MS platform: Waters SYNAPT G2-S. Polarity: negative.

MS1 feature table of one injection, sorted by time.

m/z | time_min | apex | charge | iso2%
209.088 | 5.53 | 1.8e2 | - | -
800.489 | 5.58 | 2.9e2 | - | -
323.183 | 5.58 | 2.8e2 | - | -
380.153 | 5.58 | 2.0e2 | - | -
367.205 | 5.58 | 1.8e2 | - | -
295.174 | 5.58 | 1.7e2 | - | -
200.865 | 5.58 | 1.4e2 | - | -
115.000 | 5.63 | 2.4e2 | - | -
365.191 | 5.63 | 2.2e2 | - | -
327.214 | 5.63 | 2.2e2 | - | -
215.098 | 5.63 | 1.9e2 | - | -
129.987 | 5.63 | 1.8e2 | - | -
129.029 | 5.63 | 1.8e2 | - | -
223.012 | 5.63 | 1.8e2 | - | -
333.202 | 5.63 | 1.7e2 | - | -
401.110 | 5.63 | 1.4e2 | - | -
369.292 | 5.68 | 2.5e2 | - | -
475.158 | 5.68 | 2.4e2 | - | -
160.901 | 5.68 | 2.3e2 | - | -
411.334 | 5.68 | 2.2e2 | - | -
254.044 | 5.68 | 1.8e2 | - | -
405.180 | 5.68 | 1.7e2 | - | -
315.180 | 5.73 | 3.0e2 | - | -
441.235 | 5.73 | 2.8e2 | - | -
323.160 | 5.73 | 2.4e2 | - | -
219.109 | 5.73 | 2.4e2 | - | -
1031.497 | 5.73 | 2.2e2 | 1 | -
329.230 | 5.73 | 2.1e2 | - | -
156.904 | 5.73 | 2.0e2 | - | -
261.037 | 5.73 | 2.0e2 | - | -
263.132 | 5.73 | 1.9e2 | - | -
285.131 | 5.73 | 1.8e2 | - | -
398.219 | 5.73 | 1.7e2 | - | -
267.196 | 5.73 | 1.7e2 | - | -
964.574 | 5.73 | 1.5e2 | - | -
527.294 | 5.73 | 1.4e2 | - | -
612.360 | 5.73 | 1.3e2 | - | -
165.029 | 5.78 | 2.8e2 | - | -
505.316 | 5.78 | 2.5e2 | - | -
218.987 | 5.78 | 2.4e2 | - | -
499.341 | 5.78 | 2.3e2 | - | -
310.927 | 5.78 | 2.3e2 | - | -
527.284 | 5.78 | 2.2e2 | - | -
196.992 | 5.78 | 2.1e2 | - | -
93.046 | 5.78 | 1.6e2 | - | -
473.286 | 5.86 | 2.4e2 | - | -
409.177 | 5.86 | 2.3e2 | - | -
429.138 | 5.86 | 2.1e2 | - | -
387.277 | 5.86 | 1.8e2 | - | -
308.147 | 5.86 | 1.7e2 | - | -
267.124 | 5.86 | 1.4e2 | - | -
187.048 | 5.91 | 3.3e2 | - | -
100.937 | 5.91 | 2.8e2 | - | -
118.977 | 5.91 | 2.2e2 | - | -
209.088 | 5.91 | 2.2e2 | - | -
513.290 | 5.91 | 1.9e2 | - | -
348.947 | 5.91 | 1.8e2 | - | -
338.201 | 5.91 | 1.8e2 | - | -
792.434 | 5.96 | 3.2e2 | - | -
327.124 | 5.96 | 2.5e2 | - | -
238.075 | 5.96 | 2.4e2 | - | -
475.151 | 5.96 | 2.3e2 | - | -
131.003 | 5.96 | 1.9e2 | - | -
223.138 | 5.96 | 1.7e2 | - | -
365.149 | 5.96 | 1.6e2 | - | -
613.359 | 6.01 | 2.9e2 | - | -
129.986 | 6.01 | 2.0e2 | - | -
185.017 | 6.01 | 1.7e2 | - | -
435.259 | 6.01 | 1.7e2 | - | -
379.172 | 6.01 | 1.7e2 | - | -
627.093 | 6.01 | 1.6e2 | - | -
227.168 | 6.01 | 1.5e2 | - | -
310.923 | 6.06 | 2.4e2 | - | -
201.119 | 6.06 | 2.2e2 | - | -
86.998 | 6.06 | 1.9e2 | - | -
387.099 | 6.06 | 1.9e2 | - | -
379.164 | 6.06 | 1.8e2 | - | -
117.938 | 6.06 | 1.8e2 | - | -
485.326 | 6.06 | 1.6e2 | - | -
627.416 | 6.06 | 1.5e2 | - | -
274.981 | 6.11 | 2.7e2 | - | -
341.133 | 6.11 | 2.7e2 | - | -
299.147 | 6.11 | 2.4e2 | - | -
295.189 | 6.11 | 1.6e2 | - | -
293.211 | 6.11 | 1.4e2 | - | -
296.043 | 6.11 | 1.4e2 | - | -
774.469 | 6.16 | 3.2e2 | - | -
267.157 | 6.16 | 2.7e2 | - | -
102.968 | 6.16 | 2.3e2 | - | -
349.234 | 6.16 | 2.3e2 | - | -
505.329 | 6.16 | 2.1e2 | - | -
492.339 | 6.16 | 2.0e2 | - | -
655.380 | 6.16 | 1.9e2 | - | -
290.139 | 6.16 | 1.9e2 | - | -
225.154 | 6.16 | 1.7e2 | - | -
380.261 | 6.16 | 1.7e2 | - | -
382.184 | 6.16 | 1.4e2 | - | -
383.342 | 6.21 | 3.7e2 | - | -
144.991 | 6.21 | 2.7e2 | - | -
313.168 | 6.21 | 2.6e2 | - | -
